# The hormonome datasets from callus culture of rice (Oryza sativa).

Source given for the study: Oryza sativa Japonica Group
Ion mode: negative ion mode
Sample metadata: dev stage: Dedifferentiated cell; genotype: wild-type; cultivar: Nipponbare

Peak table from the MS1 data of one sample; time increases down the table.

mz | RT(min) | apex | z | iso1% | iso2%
174.049 | 9.70 | 2.2e3 | - | - | -
179.119 | 9.71 | 1.1e4 | - | - | -
179.091 | 9.71 | 2.1e3 | - | - | -
179.056 | 9.75 | 5.4e3 | - | - | -
179.046 | 9.77 | 1.9e3 | - | - | -
174.020 | 9.78 | 2.3e3 | - | - | -
179.014 | 9.81 | 1.4e4 | - | - | -
174.085 | 9.83 | 1.2e5 | - | - | -
174.122 | 9.88 | 5.5e3 | - | - | -
174.096 | 9.92 | 1.2e3 | - | - | -
179.056 | 9.99 | 5.9e3 | - | - | -
179.108 | 10.04 | 1.6e3 | - | - | -
179.035 | 10.08 | 1.2e5 | - | - | -
174.049 | 10.10 | 1.5e3 | - | - | -
179.048 | 10.11 | 8.0e4 | - | - | -
179.010 | 10.17 | 8.2e3 | - | - | -
179.002 | 10.20 | 5.7e4 | - | - | -
174.068 | 10.21 | 2.9e3 | - | - | -
178.994 | 10.25 | 3.4e3 | - | - | -
179.119 | 10.28 | 2.7e4 | - | - | -
178.978 | 10.30 | 1.4e4 | - | - | -
174.096 | 10.31 | 2.1e3 | - | - | -
174.122 | 10.39 | 4.2e3 | - | - | -
174.078 | 10.40 | 7.9e2 | - | - | -
179.072 | 10.41 | 2.6e4 | - | - | -
179.079 | 10.57 | 2.2e3 | - | - | -
179.088 | 10.61 | 3.3e5 | - | - | -
174.085 | 10.64 | 1.3e5 | - | - | -
179.014 | 10.66 | 7.1e3 | - | - | -
178.978 | 10.66 | 6.2e3 | - | - | -
179.108 | 10.67 | 1.3e3 | - | - | -
174.056 | 10.69 | 2.0e4 | - | - | -
179.108 | 10.79 | 1.6e3 | - | - | -
174.078 | 10.83 | 1.4e3 | - | - | -
178.978 | 10.83 | 1.2e4 | - | - | -
179.014 | 10.83 | 1.0e4 | - | - | -
179.083 | 10.90 | 1.9e3 | - | - | -
174.049 | 10.93 | 1.6e3 | - | - | -
174.110 | 10.98 | 1.8e3 | - | - | -
179.071 | 11.01 | 3.0e5 | - | - | -
174.122 | 11.04 | 1.7e4 | - | - | -
174.041 | 11.09 | 2.5e3 | - | - | -
178.999 | 11.10 | 4.1e3 | - | - | -
179.063 | 11.10 | 7.9e2 | - | - | -
179.014 | 11.14 | 1.2e4 | - | - | -
174.077 | 11.15 | 2.3e4 | - | - | -
179.046 | 11.16 | 2.1e3 | - | - | -
179.082 | 11.17 | 2.1e3 | - | - | -
174.049 | 11.17 | 1.4e3 | - | - | -
179.071 | 11.21 | 2.8e5 | - | - | -
179.083 | 11.26 | 2.3e3 | - | - | -
174.122 | 11.30 | 2.0e4 | - | - | -
174.049 | 11.33 | 1.5e3 | - | - | -
179.035 | 11.38 | 6.0e5 | - | - | -
179.044 | 11.40 | 2.8e3 | - | - | -
174.077 | 11.46 | 1.2e3 | - | - | -
179.056 | 11.49 | 5.6e3 | - | - | -
269.151 | 11.52 | 4.2e3 | - | - | -
269.158 | 11.52 | 1.8e3 | - | - | -
269.088 | 11.53 | 4.8e3 | - | - | -
269.005 | 11.54 | 1.3e3 | - | - | -
263.112 | 11.55 | 5.9e4 | - | - | -
269.176 | 11.55 | 2.4e3 | - | - | -
263.077 | 11.57 | 1.5e4 | - | - | -
269.249 | 11.61 | 1.3e3 | - | - | -
269.159 | 11.67 | 2.2e3 | - | - | -
263.069 | 11.69 | 2.7e3 | - | - | -
269.249 | 11.70 | 1.3e3 | - | - | -
263.104 | 11.71 | 1.0e4 | - | - | -
263.057 | 11.71 | 3.7e3 | - | - | -
263.041 | 11.71 | 1.4e3 | - | - | -
269.115 | 11.72 | 3.9e3 | - | - | -
263.150 | 11.82 | 2.4e5 | - | - | -
269.249 | 11.89 | 1.2e3 | - | - | -
269.151 | 11.89 | 3.9e3 | - | - | -
263.130 | 11.90 | 2.4e3 | - | - | -
263.112 | 11.92 | 8.7e3 | - | - | -
263.124 | 11.97 | 4.6e3 | - | - | -
269.249 | 11.98 | 1.3e3 | - | - | -
269.151 | 11.99 | 4.4e3 | - | - | -
269.139 | 12.02 | 4.0e5 | - | - | -
269.167 | 12.06 | 5.7e3 | - | - | -
263.035 | 12.06 | 1.6e3 | - | - | -
263.041 | 12.06 | 1.4e3 | - | - | -
269.067 | 12.09 | 5.3e3 | - | - | -
269.094 | 12.11 | 7.0e3 | - | - | -
269.079 | 12.13 | 1.1e3 | - | - | -
263.129 | 12.14 | 3.7e4 | - | - | -
269.151 | 12.15 | 3.0e3 | - | - | -
263.140 | 12.17 | 2.0e4 | - | - | -
263.092 | 12.19 | 2.0e4 | - | - | -
269.103 | 12.19 | 1.7e5 | - | - | -
269.249 | 12.24 | 1.7e3 | - | - | -
269.176 | 12.26 | 9.8e3 | - | - | -
269.249 | 12.29 | 1.3e3 | - | - | -
263.150 | 12.31 | 9.4e6 | - | - | -
263.162 | 12.34 | 4.0e4 | - | - | -
263.113 | 12.39 | 5.4e3 | - | - | -
269.093 | 12.40 | 4.1e4 | - | - | -
269.159 | 12.43 | 7.3e4 | - | - | -
